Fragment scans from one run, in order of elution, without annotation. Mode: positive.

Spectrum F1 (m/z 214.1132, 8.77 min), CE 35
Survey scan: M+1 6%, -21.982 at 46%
214.114 100
95.050 20
141.001 8
57.070 6
165.128 6
71.961 6
96.984 6
184.940 6
105.045 6

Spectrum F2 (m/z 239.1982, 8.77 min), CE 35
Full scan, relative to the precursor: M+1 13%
239.199 100
123.045 14
105.070 14
109.065 12
193.123 10
123.081 10
95.086 9
57.070 8
80.948 8
64.062 7
67.055 7
121.102 7
107.086 7
198.005 6
81.070 6
147.118 6
198.180 5
184.161 5

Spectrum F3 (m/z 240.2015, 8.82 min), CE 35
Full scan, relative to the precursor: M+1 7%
240.203 100
149.981 50
218.954 36
63.983 31
65.895 30

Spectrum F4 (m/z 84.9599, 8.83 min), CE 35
67.100 100
60.024 95
64.026 86
78.100 82
62.937 80
60.894 79
52.068 79
51.041 78
59.912 76
79.048 76
80.041 75
60.992 75
59.936 73
74.910 73
74.093 72
74.997 72
61.947 71
82.952 68

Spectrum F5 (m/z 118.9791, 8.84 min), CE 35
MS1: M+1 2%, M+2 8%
69.070 100
72.081 90
92.700 80
58.697 79
97.229 73
91.055 72
77.406 72
67.392 69
52.384 69
59.459 68
76.120 68
67.591 63

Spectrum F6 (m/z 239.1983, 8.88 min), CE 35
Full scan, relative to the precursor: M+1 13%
239.199 100
123.045 20
123.081 18
81.070 10
107.086 8
89.060 8
93.999 7
105.070 7
95.049 7
151.076 7
95.086 7
184.805 6
232.153 6
95.089 6
85.927 6
101.883 6
129.952 6
147.117 6

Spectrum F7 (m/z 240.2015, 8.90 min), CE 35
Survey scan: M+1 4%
240.202 100
88.319 59
115.502 54
106.598 49
167.855 47
78.578 46
87.693 45
112.591 44
55.674 41

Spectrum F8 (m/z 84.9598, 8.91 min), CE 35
67.190 100
77.068 97
78.639 94
70.709 89
80.060 86
77.202 84
73.637 83

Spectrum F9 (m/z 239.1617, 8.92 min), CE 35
239.163 100
123.045 25
107.086 16
123.081 15
109.102 14
91.055 14
164.886 12
67.054 12
193.123 11
81.034 11

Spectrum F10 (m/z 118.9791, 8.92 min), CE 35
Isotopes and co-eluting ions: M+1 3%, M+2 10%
72.081 100
87.081 78
91.055 74
72.045 71

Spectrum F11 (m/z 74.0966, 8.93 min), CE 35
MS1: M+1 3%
74.097 100
54.617 6

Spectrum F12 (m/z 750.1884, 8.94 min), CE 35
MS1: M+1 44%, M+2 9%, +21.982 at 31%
750.192 100
513.127 58
531.138 26
495.117 6
456.069 6
430.090 4
96.081 4
487.112 3
477.107 3
395.120 3
455.085 3
390.011 3
141.103 2
557.118 2
541.126 2
458.086 2
106.991 2
440.077 2

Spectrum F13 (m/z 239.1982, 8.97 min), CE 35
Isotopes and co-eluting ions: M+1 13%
239.199 100
107.086 10
81.070 10
95.086 9
123.045 6
119.086 6
80.948 6
221.908 5

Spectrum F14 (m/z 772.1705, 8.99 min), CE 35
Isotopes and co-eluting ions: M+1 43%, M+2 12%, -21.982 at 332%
772.174 100
679.242 36
154.979 33
98.937 32
79.912 32
149.979 32
92.127 31
176.031 30
150.019 30
59.049 29

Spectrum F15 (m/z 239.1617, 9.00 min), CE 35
239.163 100
95.086 18
67.055 18
107.086 17
105.034 16
57.070 16
193.123 15
123.081 14
81.070 13
79.055 11
67.014 11
91.055 10
128.024 9

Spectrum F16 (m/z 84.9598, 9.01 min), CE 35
79.000 100
59.638 94
54.542 91
65.872 86
82.842 83

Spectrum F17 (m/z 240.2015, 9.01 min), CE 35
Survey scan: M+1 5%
240.203 100
186.854 40
60.899 39
229.027 38
86.988 37
236.887 37

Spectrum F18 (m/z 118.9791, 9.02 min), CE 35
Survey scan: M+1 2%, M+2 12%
72.081 100
69.070 58
59.049 55
69.016 47
69.014 44

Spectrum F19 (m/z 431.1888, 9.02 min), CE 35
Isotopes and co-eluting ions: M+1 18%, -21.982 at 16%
431.191 100
385.184 16
331.768 7
233.028 6
165.894 6
75.093 5

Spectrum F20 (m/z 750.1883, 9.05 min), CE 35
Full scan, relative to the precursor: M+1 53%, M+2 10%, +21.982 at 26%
750.194 100
168.868 40
80.968 38
335.956 37
349.828 36
111.043 36
132.918 34
155.877 34
64.884 34
57.981 33
293.179 33
252.063 33

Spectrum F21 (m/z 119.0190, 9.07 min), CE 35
106.888 100
69.070 91
101.972 87
91.055 84

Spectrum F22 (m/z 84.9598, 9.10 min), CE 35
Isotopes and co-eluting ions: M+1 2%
63.366 100
74.892 98

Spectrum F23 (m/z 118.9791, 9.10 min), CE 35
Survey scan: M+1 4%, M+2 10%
72.081 100
66.872 86
89.199 73
83.542 73
58.956 67
73.774 62

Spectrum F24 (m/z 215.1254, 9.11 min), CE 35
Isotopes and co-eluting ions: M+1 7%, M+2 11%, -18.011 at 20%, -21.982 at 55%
215.126 100
81.070 8
109.102 8
67.055 7
95.086 6
98.894 5
54.935 5
62.016 5
62.955 4

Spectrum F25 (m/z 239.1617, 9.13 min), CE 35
239.163 100
123.081 40
137.060 29
69.070 23
107.086 20
95.086 19
95.050 18
80.948 17
109.102 17
135.117 14
121.102 14
73.894 12
57.070 12
109.065 12
50.944 11
59.049 11
74.034 11
226.850 11

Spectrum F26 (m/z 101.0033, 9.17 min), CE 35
55.055 100
59.049 20
83.086 16
68.963 9

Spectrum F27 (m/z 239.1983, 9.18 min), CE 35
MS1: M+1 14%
239.199 100
95.086 11
137.060 7
93.070 7
67.055 6
135.117 6
137.097 6
123.045 5
78.918 5

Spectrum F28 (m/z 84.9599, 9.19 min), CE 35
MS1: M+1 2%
73.902 100
65.782 99
67.379 97
54.629 92

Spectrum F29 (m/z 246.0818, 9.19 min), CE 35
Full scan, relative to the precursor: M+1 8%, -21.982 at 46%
246.083 100
170.027 79
227.184 79
181.179 74
236.067 71
236.053 66
118.856 54

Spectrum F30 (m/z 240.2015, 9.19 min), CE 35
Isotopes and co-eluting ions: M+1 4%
240.203 100
142.064 45
125.901 45
180.789 44
66.959 42
154.969 41
76.992 41

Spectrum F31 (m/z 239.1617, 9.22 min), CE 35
239.163 100
119.086 17
107.086 13
80.948 11
93.070 11
109.102 10
66.970 10
215.192 10
175.149 10

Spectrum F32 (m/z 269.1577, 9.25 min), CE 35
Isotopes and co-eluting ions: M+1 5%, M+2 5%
81.070 100
95.086 89
121.102 88
79.054 77
69.070 71
223.839 63
57.070 63
67.055 63
109.102 61
251.201 58
243.023 54
84.960 53
82.945 53
95.050 45
78.966 44

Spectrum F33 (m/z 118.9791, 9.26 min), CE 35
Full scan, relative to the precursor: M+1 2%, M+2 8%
72.045 100
59.050 97
87.081 85
79.983 84
69.905 80
55.952 76

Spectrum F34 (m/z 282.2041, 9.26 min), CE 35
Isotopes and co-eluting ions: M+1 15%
250.179 100
282.206 33
134.097 2

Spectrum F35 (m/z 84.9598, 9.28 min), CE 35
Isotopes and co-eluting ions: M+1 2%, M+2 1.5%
64.486 100
62.328 99
59.330 98
56.118 91
56.847 85
58.466 83
66.138 81
52.322 75

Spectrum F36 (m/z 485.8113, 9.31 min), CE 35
87.044 100
100.112 94
197.133 66
204.894 64
424.203 62
73.942 60
107.916 59
72.045 54
56.014 49

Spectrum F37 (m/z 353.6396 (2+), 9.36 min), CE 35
137.024 100
353.641 53
285.633 23
141.103 13
277.119 12
233.093 10
192.066 8
570.259 7
286.134 7
138.027 7
194.082 3
526.232 3
194.046 3
571.263 3
220.061 2
81.034 2
109.029 2
58.066 2

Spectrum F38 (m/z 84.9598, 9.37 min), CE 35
50.414 100
82.953 97
70.755 81
64.839 78
57.842 77

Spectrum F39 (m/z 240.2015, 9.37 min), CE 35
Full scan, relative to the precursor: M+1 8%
240.203 100
95.086 65
194.162 42
67.054 39
93.070 37
226.021 34
85.088 33
136.899 33

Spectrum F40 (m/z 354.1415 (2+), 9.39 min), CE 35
137.024 100
285.633 17
354.143 16
277.120 14
141.103 13
233.093 10
192.066 8
138.027 7
570.259 6
286.135 5
194.082 3
220.062 3
58.066 2
194.046 2
320.162 2
81.034 2
351.205 2
109.029 2

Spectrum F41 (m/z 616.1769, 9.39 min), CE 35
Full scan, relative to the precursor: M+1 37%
616.180 100
557.166 33
498.152 17
557.116 2
398.243 2
235.890 1
452.498 1
205.260 1
167.045 1
56.938 1

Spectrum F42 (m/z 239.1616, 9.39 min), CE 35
239.163 100
193.159 26
81.070 20
57.070 19
123.081 19
123.117 18
105.070 16
151.113 16
84.041 16
67.054 15
194.101 15
175.833 14
118.021 14
126.868 13

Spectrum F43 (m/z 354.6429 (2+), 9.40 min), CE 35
137.024 100
138.027 24
286.135 23
354.644 17
141.103 13
285.633 9
571.262 9
277.119 8
233.093 8
192.066 8
286.635 5
277.621 5
278.123 4
142.106 4
207.102 4
570.258 3
194.082 3
234.096 3

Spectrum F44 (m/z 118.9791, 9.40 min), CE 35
69.070 100
114.581 80
85.390 80
72.081 77
82.225 75
66.304 75
59.187 74
61.784 70
89.502 69

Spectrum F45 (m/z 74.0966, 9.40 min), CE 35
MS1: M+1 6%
74.097 100
62.338 5
58.731 5
70.458 5
70.374 5
54.400 4

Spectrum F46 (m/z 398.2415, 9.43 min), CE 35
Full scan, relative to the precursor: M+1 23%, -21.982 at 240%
398.243 100

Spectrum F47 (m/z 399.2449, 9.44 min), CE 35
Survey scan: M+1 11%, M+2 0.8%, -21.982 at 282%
399.247 100
398.243 26

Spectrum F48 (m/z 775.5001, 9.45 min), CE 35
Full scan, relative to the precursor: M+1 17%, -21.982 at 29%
399.247 100
398.243 70
400.249 48

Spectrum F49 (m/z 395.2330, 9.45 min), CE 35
395.235 100
378.267 98
377.265 72
302.188 11
57.070 8
303.191 8
275.177 7
304.194 5
210.133 4
276.180 3
293.207 3
58.074 3
348.161 3
294.190 3
209.129 3
217.115 3
376.261 3
295.193 2

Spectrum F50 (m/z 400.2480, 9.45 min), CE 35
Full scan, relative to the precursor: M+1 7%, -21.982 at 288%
400.249 100
399.247 51
400.720 1

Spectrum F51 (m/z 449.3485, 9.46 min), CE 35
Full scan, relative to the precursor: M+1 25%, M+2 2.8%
74.097 100
376.261 6
449.351 6

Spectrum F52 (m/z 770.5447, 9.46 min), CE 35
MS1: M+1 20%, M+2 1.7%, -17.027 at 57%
377.265 100
376.261 67
395.235 61
378.267 44
395.736 18
302.187 7
394.292 5
414.208 5
303.191 5
582.862 4
393.288 4
404.241 3
395.294 3
294.191 2
583.363 2
293.187 2
292.203 1
209.130 1

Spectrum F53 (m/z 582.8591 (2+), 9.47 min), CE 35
395.235 100
395.736 34
404.240 18
582.862 7
404.742 6
302.188 3
432.219 3
414.208 2
398.243 1

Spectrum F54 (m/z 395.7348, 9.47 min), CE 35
378.267 100
395.736 43
379.270 12
302.188 9
57.070 6
275.177 5
304.194 5
377.265 4
303.191 3
295.193 2
210.133 2
348.161 2
277.183 2
276.180 2
58.074 2
294.190 2
211.137 1
294.209 1

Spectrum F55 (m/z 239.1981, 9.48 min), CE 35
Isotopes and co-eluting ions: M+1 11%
239.199 100
57.070 21
93.070 14
170.980 10
67.055 10
89.060 9
95.086 9
130.941 8

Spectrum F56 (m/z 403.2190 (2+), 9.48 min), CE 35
403.221 100
430.181 50
302.188 23
355.072 20
376.261 13
285.011 12
73.047 11
448.193 11
431.183 11
237.080 8
358.250 6
91.058 6
275.176 6
119.049 5
303.190 5
462.171 3
371.102 3
377.265 2

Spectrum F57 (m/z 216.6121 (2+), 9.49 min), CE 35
69.070 100
111.117 57
59.050 20
57.070 19
55.055 12
135.081 11
71.086 10
89.060 8
83.086 7
85.102 6
155.071 6
80.948 6
73.065 6
111.045 4
129.128 4
216.614 4
71.050 4
257.055 4

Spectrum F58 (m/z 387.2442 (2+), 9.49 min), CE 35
387.246 100
416.242 17
302.187 17
398.231 12
105.070 10
355.072 9
173.537 7
285.010 4
399.233 4
417.243 4
368.462 4
430.921 4
319.413 4
149.996 4
228.522 4
164.640 3
145.038 3
124.444 3

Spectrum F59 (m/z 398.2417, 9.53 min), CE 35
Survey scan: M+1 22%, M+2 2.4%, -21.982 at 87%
398.243 100

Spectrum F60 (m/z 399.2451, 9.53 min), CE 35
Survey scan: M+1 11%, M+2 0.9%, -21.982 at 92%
399.247 100
398.243 26

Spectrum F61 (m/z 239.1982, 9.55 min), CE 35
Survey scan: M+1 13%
239.199 100
165.128 18
81.070 14
123.045 13
165.056 12
119.086 11
109.065 10
137.060 9
193.159 8
105.070 7
133.102 7
83.086 7
95.086 7
67.055 6
109.102 6
166.160 6
134.881 6
232.851 6

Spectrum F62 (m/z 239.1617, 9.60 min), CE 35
239.163 100
165.128 18
119.086 15
109.102 11
80.948 11
133.102 10
165.055 9
137.061 9
70.932 8
56.897 8
51.073 8

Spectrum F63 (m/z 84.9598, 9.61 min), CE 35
61.824 100
77.925 97
50.267 89

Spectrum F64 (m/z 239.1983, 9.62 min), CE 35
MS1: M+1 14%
239.199 100
69.070 10
165.128 9
57.070 9
77.049 7
95.086 7
175.149 6
50.071 6
107.086 6
64.934 6
80.948 5
97.860 5
98.990 5

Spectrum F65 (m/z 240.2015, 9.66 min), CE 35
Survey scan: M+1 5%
240.203 100
120.922 32
134.164 30
95.954 29

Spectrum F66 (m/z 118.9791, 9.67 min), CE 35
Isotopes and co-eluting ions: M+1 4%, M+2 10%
72.045 100
72.081 90
91.055 65
69.070 56
92.901 45

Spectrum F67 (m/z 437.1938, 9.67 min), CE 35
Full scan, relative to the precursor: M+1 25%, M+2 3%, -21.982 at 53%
437.196 100
303.121 1

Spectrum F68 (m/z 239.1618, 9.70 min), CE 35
239.163 100
81.070 12
193.159 12
149.996 12
119.086 11
93.070 10
179.107 9
123.117 8
95.086 8
133.102 8
149.987 7
150.006 7
137.027 7
67.054 7

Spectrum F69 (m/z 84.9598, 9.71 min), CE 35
67.522 100
71.715 83
67.354 70
59.196 66

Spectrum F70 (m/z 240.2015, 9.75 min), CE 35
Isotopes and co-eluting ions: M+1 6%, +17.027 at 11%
173.535 100
240.203 71
194.718 30
98.831 28
52.404 27
86.994 27

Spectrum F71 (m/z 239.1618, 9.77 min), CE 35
239.163 100
193.159 10
93.070 9
107.086 8
67.055 8
133.102 8
81.070 6
109.102 6
119.086 5
158.057 5
123.081 5
193.114 4
83.881 4
105.070 4
57.910 4
140.027 4

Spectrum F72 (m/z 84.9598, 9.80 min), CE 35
62.180 100
73.766 86
59.284 80
51.348 71

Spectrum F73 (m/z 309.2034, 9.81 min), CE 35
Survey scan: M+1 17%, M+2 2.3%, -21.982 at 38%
309.205 100
84.960 6
91.078 6
107.050 5

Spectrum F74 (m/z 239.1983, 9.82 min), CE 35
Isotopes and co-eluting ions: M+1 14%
239.199 100
81.070 9
95.086 8
105.070 7
93.070 7
193.160 7
133.102 6
135.117 6
80.067 5
78.103 5
121.106 5
108.971 5
62.929 4

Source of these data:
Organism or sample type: Vibrio cholerae
MS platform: Thermo Fusion Orbitrap
Method: rp pos
Strain: N16961 background
Material: bacterial cells
Genotype: wild type
Run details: sample source: Bacterial origin
Data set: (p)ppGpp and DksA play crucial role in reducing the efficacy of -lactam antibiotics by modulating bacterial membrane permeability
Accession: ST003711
